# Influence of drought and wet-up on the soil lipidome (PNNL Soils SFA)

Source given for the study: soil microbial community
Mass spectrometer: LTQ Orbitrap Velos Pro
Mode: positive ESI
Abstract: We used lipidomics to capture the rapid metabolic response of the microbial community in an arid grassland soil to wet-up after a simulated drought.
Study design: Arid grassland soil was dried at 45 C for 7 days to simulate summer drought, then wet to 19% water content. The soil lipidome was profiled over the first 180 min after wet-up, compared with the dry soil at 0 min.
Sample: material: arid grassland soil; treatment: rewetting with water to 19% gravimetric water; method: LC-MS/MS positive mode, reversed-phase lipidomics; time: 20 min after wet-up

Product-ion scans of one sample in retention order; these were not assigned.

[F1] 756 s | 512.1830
237.079 [46]
238.079 [27]
239.076 [100]
240.077 [21]
241.072 [24]
474.231 [2]

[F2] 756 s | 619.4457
145.028 [7]
146.032 [3]
177.054 [100]
178.058 [61]
179.060 [18]
619.446 [71]

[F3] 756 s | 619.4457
144.982 [13]
146.014 [7]
177.012 [100]
178.016 [56]
179.033 [17]
251.068 [26]
252.063 [21]
253.041 [6]
424.433 [5]
425.509 [3]
545.494 [5]
563.346 [3]
600.601 [5]
601.522 [25]

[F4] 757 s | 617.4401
145.010 [12]
177.000 [100]
251.052 [10]
423.392 [3]
543.483 [3]
599.621 [4]

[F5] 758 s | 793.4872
176.976 [80]
311.031 [31]
353.083 [13]
599.559 [8]
617.461 [100]
659.446 [6]
669.580 [12]
719.643 [11]
733.540 [6]
735.460 [4]
737.520 [4]
757.598 [10]
774.955 [11]
775.677 [57]

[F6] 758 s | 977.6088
311.114 [15]
424.258 [15]
465.381 [11]
513.294 [89]
582.355 [31]
628.448 [28]
646.502 [15]
775.525 [33]
793.617 [23]
888.618 [27]
906.630 [100]
949.698 [50]
958.900 [9]
959.738 [49]

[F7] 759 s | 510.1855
237.010 [15]
237.974 [5]
238.994 [12]
460.029 [6]
461.135 [100]
492.432 [3]

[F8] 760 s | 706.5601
352.357 [4]
427.400 [4]
452.365 [4]
638.503 [4]
648.629 [3]
650.416 [3]
669.557 [4]
670.645 [11]
671.629 [7]
687.657 [34]
688.633 [100]
689.594 [17]

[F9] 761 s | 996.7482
860.698 [6]
906.676 [5]
920.294 [6]
928.673 [6]
936.824 [6]
950.815 [6]
953.565 [6]
960.673 [16]
961.776 [20]
964.833 [11]
968.639 [9]
977.798 [16]
978.819 [100]
979.848 [24]

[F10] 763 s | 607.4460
95.085 [4]
109.101 [6]
124.006 [31]
285.144 [4]
321.230 [4]
334.240 [96]
335.243 [100]
341.206 [3]
352.251 [75]
353.254 [77]
357.205 [19]
495.262 [4]
571.456 [39]
589.466 [30]

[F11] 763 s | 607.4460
334.233 [2]
352.270 [7]
353.319 [5]
481.312 [3]
549.339 [100]
571.629 [4]
588.569 [12]
589.521 [50]

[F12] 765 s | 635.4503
423.393 [3]
443.356 [4]
481.367 [4]
511.421 [7]
533.506 [4]
549.513 [4]
551.374 [5]
567.529 [25]
577.560 [6]
579.414 [4]
589.462 [4]
599.739 [8]
617.481 [100]
618.531 [13]

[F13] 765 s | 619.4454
145.028 [7]
146.032 [3]
177.054 [100]
178.058 [62]
179.060 [18]
195.065 [3]
343.190 [3]
619.446 [34]

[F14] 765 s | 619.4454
144.973 [15]
145.998 [7]
177.008 [96]
178.037 [63]
179.012 [20]
251.043 [11]
252.067 [9]
493.434 [7]
495.369 [22]
551.450 [24]
561.472 [21]
563.381 [8]
600.767 [7]
601.568 [100]

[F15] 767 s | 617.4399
144.992 [11]
177.032 [100]
251.093 [8]
423.460 [2]
543.466 [3]
549.389 [2]
599.541 [7]

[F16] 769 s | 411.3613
157.140 [4]
271.247 [6]
287.215 [5]
289.116 [32]
313.372 [4]
327.252 [6]
341.345 [8]
343.262 [5]
355.218 [22]
375.387 [5]
383.328 [5]
392.479 [12]
393.373 [100]
394.332 [5]

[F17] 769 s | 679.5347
227.146 [3]
245.166 [11]
358.298 [9]
435.419 [7]
453.347 [2]
538.536 [3]
548.497 [14]
566.497 [100]
651.638 [4]
660.752 [6]
661.629 [14]

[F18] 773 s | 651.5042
203.053 [8]
316.174 [8]
449.362 [25]
520.456 [14]
538.419 [100]
539.170 [2]
623.458 [4]
633.544 [8]

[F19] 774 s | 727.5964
250.125 [15]
372.362 [91]
373.357 [25]
374.353 [11]
578.490 [18]
579.543 [9]
606.564 [20]
628.609 [13]
646.628 [100]
678.594 [19]
691.687 [8]
708.685 [26]
709.639 [56]
710.639 [8]

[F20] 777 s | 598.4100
393.251 [15]
411.257 [13]
435.360 [6]
443.332 [4]
461.217 [22]
479.304 [13]
513.329 [38]
537.374 [5]
562.567 [8]
563.551 [5]
570.591 [4]
579.556 [24]
580.565 [100]
581.455 [40]

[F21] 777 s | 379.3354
157.049 [37]
159.046 [92]
171.140 [11]
185.110 [17]
199.180 [13]
211.153 [11]
239.229 [19]
253.242 [36]
281.186 [12]
295.183 [26]
309.302 [21]
351.366 [14]
361.328 [100]
379.333 [27]

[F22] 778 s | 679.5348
227.102 [3]
245.116 [15]
358.224 [9]
435.329 [8]
453.346 [3]
548.464 [14]
566.449 [100]
580.549 [2]
651.698 [3]
661.459 [12]

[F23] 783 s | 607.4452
334.204 [2]
352.289 [7]
353.281 [5]
481.406 [5]
548.759 [11]
549.459 [100]
551.477 [3]
561.533 [3]
571.564 [5]
588.539 [19]
589.544 [79]
590.472 [4]

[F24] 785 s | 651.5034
203.100 [7]
316.248 [7]
449.405 [25]
515.328 [2]
520.423 [15]
527.372 [2]
538.454 [100]
583.472 [13]
595.396 [2]
615.452 [2]
623.523 [4]
633.481 [30]
634.450 [2]

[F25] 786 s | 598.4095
343.234 [12]
393.232 [25]
411.263 [32]
417.346 [10]
443.315 [9]
461.334 [30]
479.367 [26]
495.398 [11]
513.293 [76]
562.589 [9]
563.536 [9]
579.648 [20]
580.579 [90]
581.434 [100]

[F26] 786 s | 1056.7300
187.144 [22]
201.124 [17]
296.194 [24]
368.352 [33]
383.228 [17]
396.345 [31]
447.260 [22]
465.367 [72]
526.302 [18]
550.457 [65]
578.452 [28]
625.370 [35]
643.381 [48]
1056.736 [100]

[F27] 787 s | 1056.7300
592.497 [5]
625.375 [3]
643.443 [40]
661.439 [100]
675.467 [2]
891.804 [7]
1038.812 [34]

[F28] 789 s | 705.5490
227.127 [3]
245.174 [11]
358.299 [8]
461.397 [9]
479.336 [3]
564.607 [4]
574.489 [15]
592.487 [100]
669.628 [4]
677.624 [4]
686.707 [8]
687.622 [23]

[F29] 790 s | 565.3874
135.117 [45]
289.143 [72]
291.159 [68]
293.138 [69]
307.154 [76]
355.190 [44]
357.205 [55]
361.199 [56]
373.200 [79]
423.252 [53]
441.263 [65]
497.328 [47]
509.325 [100]
565.380 [88]

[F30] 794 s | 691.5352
213.102 [3]
217.137 [8]
330.277 [6]
385.432 [12]
475.425 [10]
560.499 [2]
574.575 [13]
578.493 [10]
592.511 [100]
593.246 [3]
656.335 [3]
663.639 [4]
672.652 [6]
673.611 [20]

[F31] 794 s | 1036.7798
752.792 [4]
754.774 [4]
926.977 [5]
968.745 [7]
974.909 [4]
976.915 [4]
978.922 [15]
988.840 [4]
991.714 [4]
992.983 [4]
1000.774 [13]
1005.001 [19]
1018.852 [100]
1019.882 [11]

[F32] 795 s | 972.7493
914.593 [13]
936.960 [21]
954.082 [26]
954.909 [100]
955.849 [21]

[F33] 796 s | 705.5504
227.156 [3]
245.169 [14]
358.297 [8]
461.440 [10]
479.504 [2]
564.460 [3]
574.518 [15]
592.493 [100]
669.611 [2]
677.653 [3]
686.745 [5]
687.638 [17]

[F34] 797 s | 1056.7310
592.420 [7]
625.419 [6]
643.447 [45]
647.523 [5]
657.408 [3]
661.436 [100]
675.622 [4]
679.546 [3]
891.790 [5]
1012.797 [4]
1020.973 [5]
1038.229 [4]
1038.840 [51]
1039.948 [3]

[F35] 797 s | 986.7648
633.493 [6]
902.844 [100]
903.853 [64]
950.962 [5]
968.248 [10]
968.881 [25]
969.749 [19]

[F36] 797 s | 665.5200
217.123 [14]
330.291 [12]
384.372 [7]
401.377 [11]
449.420 [17]
534.494 [14]
548.549 [7]
552.493 [100]
566.546 [45]
580.550 [7]
609.533 [5]
637.630 [6]
646.922 [13]
647.633 [43]

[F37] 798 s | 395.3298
95.085 [3]
109.101 [3]
133.101 [4]
145.101 [6]
147.117 [5]
159.117 [6]
213.163 [3]
269.190 [3]
269.226 [4]
293.226 [5]
307.241 [3]
311.237 [10]
377.319 [17]
395.334 [100]

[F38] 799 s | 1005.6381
311.134 [4]
424.267 [5]
451.344 [3]
555.378 [35]
614.492 [10]
632.453 [6]
761.535 [10]
779.539 [16]
874.587 [11]
892.625 [100]
893.363 [3]
977.790 [15]
987.118 [6]
987.838 [19]

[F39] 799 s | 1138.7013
642.484 [18]
657.310 [9]
860.388 [6]
1050.873 [5]
1062.966 [8]
1076.786 [6]
1080.843 [12]
1092.882 [9]
1094.989 [12]
1102.901 [15]
1106.753 [20]
1120.872 [100]
1121.749 [11]
1122.401 [5]

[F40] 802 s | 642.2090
109.100 [5]
221.083 [6]
223.064 [13]
237.079 [43]
266.998 [15]
281.050 [21]
285.011 [12]
299.061 [8]
341.017 [22]
355.069 [100]
359.027 [9]
390.192 [8]
429.086 [5]
544.508 [6]

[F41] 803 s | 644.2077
222.971 [10]
355.053 [20]
356.060 [14]
357.066 [29]
371.046 [21]
372.078 [15]
373.073 [37]
447.108 [25]
579.113 [9]
594.494 [19]
595.159 [100]
609.007 [23]
625.471 [48]
626.500 [40]

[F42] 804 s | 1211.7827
536.371 [16]
676.523 [15]
713.436 [21]
821.887 [3]
823.034 [4]
823.701 [20]
826.498 [50]
936.101 [21]
936.707 [70]
1083.752 [100]
1084.512 [4]
1176.106 [5]
1193.383 [6]
1194.013 [16]

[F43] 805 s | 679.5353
227.178 [3]
231.168 [10]
344.290 [9]
449.446 [9]
467.352 [2]
552.488 [3]
562.528 [13]
566.577 [4]
580.513 [100]
651.653 [4]
661.621 [7]

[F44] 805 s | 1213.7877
677.600 [11]
714.207 [9]
824.701 [12]
825.633 [19]
827.579 [25]
828.630 [31]
937.669 [26]
938.739 [45]
1084.888 [34]
1085.805 [90]
1177.887 [13]
1181.881 [12]
1195.800 [100]
1196.682 [11]

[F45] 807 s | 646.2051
357.059 [18]
358.212 [12]
359.130 [12]
373.117 [17]
374.164 [9]
375.064 [19]
447.148 [10]
448.189 [8]
449.178 [14]
581.013 [9]
597.021 [100]
611.247 [15]
627.554 [26]
628.574 [54]

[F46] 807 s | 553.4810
443.455 [9]
461.477 [51]
485.358 [5]
534.663 [6]
535.523 [100]
536.477 [22]

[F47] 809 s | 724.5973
231.148 [4]
676.699 [13]
677.728 [9]
679.570 [100]
688.698 [3]
705.689 [10]
706.673 [22]
707.617 [3]

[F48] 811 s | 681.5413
199.180 [5]
231.170 [8]
232.173 [6]
381.384 [14]
403.149 [37]
421.378 [21]
422.381 [46]
423.385 [51]
449.373 [28]
450.376 [83]
451.379 [100]
468.387 [5]
469.391 [8]
645.629 [68]

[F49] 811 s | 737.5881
669.595 [4]
677.547 [3]
678.887 [4]
679.636 [28]
681.507 [4]
691.722 [5]
692.793 [4]
700.730 [3]
701.669 [18]
702.707 [3]
705.647 [3]
718.829 [45]
719.691 [100]
720.626 [6]

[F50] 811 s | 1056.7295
592.481 [5]
625.446 [3]
643.423 [41]
661.422 [100]
662.376 [2]
679.586 [2]
873.791 [3]
891.705 [5]
1038.756 [29]

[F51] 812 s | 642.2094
221.082 [5]
223.063 [13]
237.079 [35]
266.998 [14]
281.050 [23]
285.008 [11]
299.060 [8]
341.018 [18]
351.229 [4]
355.069 [100]
359.027 [5]
371.097 [6]
377.700 [4]
429.086 [7]

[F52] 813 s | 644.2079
223.144 [9]
355.166 [13]
356.149 [11]
357.109 [20]
371.134 [15]
372.161 [10]
373.116 [26]
445.311 [8]
447.247 [19]
564.678 [6]
595.066 [100]
609.220 [19]
625.695 [15]
626.617 [30]

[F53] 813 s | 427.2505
164.985 [4]
179.001 [20]
180.980 [4]
194.996 [16]
197.011 [4]
210.991 [5]
247.063 [25]
261.079 [10]
263.058 [13]
265.074 [8]
277.074 [3]
279.089 [6]
329.141 [5]
427.251 [100]

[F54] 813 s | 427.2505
164.982 [7]
178.971 [54]
194.976 [18]
223.099 [6]
247.021 [86]
261.045 [92]
263.036 [15]
277.069 [10]
279.057 [14]
329.128 [100]
343.167 [8]
345.149 [16]
347.166 [13]
409.457 [33]

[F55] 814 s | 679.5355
213.117 [2]
231.155 [19]
344.273 [15]
449.405 [14]
467.342 [4]
548.506 [15]
562.429 [10]
566.470 [100]
567.192 [3]
580.495 [64]
651.568 [5]
661.609 [5]

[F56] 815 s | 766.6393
231.147 [3]
679.539 [79]
680.616 [2]
692.671 [2]
708.738 [18]
709.705 [3]
720.700 [2]
730.652 [8]
731.529 [10]
734.744 [5]
738.804 [3]
747.651 [18]
748.659 [100]
749.551 [27]

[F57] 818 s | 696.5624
95.085 [12]
261.221 [17]
262.254 [24]
278.247 [18]
282.280 [28]
296.261 [14]
300.289 [16]
556.219 [17]
612.283 [24]
624.284 [38]
640.314 [75]
660.593 [100]
678.606 [52]
680.347 [68]

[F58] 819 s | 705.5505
231.149 [11]
245.165 [13]
344.304 [8]
358.292 [9]
461.422 [10]
475.455 [12]
574.521 [19]
588.585 [10]
592.516 [98]
606.487 [100]
669.638 [5]
677.778 [7]
686.674 [10]
687.624 [37]

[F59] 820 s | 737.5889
409.398 [2]
635.543 [3]
669.463 [5]
679.578 [20]
691.740 [4]
692.769 [3]
693.740 [3]
701.675 [16]
702.593 [3]
705.625 [3]
709.514 [3]
718.680 [33]
719.651 [100]
720.611 [10]

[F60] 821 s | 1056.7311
592.418 [4]
625.433 [3]
629.457 [7]
643.454 [36]
647.521 [13]
661.436 [100]
679.457 [3]
873.591 [3]
891.841 [5]
1020.719 [3]
1028.765 [2]
1038.821 [33]
1039.921 [2]
